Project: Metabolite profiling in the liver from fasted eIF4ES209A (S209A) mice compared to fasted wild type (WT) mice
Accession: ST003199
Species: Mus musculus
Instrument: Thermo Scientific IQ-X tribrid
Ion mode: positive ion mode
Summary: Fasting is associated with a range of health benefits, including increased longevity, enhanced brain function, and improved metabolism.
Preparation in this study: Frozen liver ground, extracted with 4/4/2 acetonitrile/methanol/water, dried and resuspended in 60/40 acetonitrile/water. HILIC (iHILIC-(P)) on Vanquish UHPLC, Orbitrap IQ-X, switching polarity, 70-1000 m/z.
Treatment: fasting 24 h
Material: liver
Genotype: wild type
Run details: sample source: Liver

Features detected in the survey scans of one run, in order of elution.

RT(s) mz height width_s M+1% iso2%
253 138.055 8.2e4 9 - -
253 153.066 7.5e4 14 - -
253 186.076 6.2e4 9 - -
253 174.113 5.4e4 9 - -
253 211.023 4.8e4 9 - -
253 192.102 4.5e4 11 - -
253 248.150 4.4e4 19 - -
253 348.071 4.2e4 23 - -
255 427.140 2.6e5 11 17 -
255 173.129 2.3e5 17 - -
255 267.059 1.4e5 6 - -
255 157.061 8.6e4 9 - -
255 275.075 6.0e4 9 - -
255 478.147 5.0e4 9 - -
256 638.228 1.4e5 9 27 -
256 203.103 8.5e4 9 - -
256 346.223 8.3e4 11 24 -
256 445.166 6.9e4 19 - -
256 220.133 6.5e4 9 - -
256 239.103 6.2e4 9 - -
256 395.102 4.3e4 8 - -
256 216.067 3.9e4 11 - -
256 348.239 3.3e4 11 - -
256 332.111 2.6e4 8 - -
256 527.225 2.5e4 9 - -
258 373.120 1.6e5 11 - -
258 152.057 5.3e4 9 - -
258 298.115 5.2e4 8 - -
258 308.092 5.2e4 54 - -
259 129.102 2.0e5 15 - -
259 505.243 6.7e4 11 - -
259 116.107 6.4e4 12 - -
259 256.097 2.7e4 9 - -
259 270.148 2.6e4 6 - -
261 283.129 3.9e4 17 - -
261 446.196 3.4e4 14 - -
263 226.082 2.5e5 11 10 -
263 103.032 5.8e4 9 - -
263 335.007 4.2e4 9 - -
263 84.081 2.8e4 50 - -
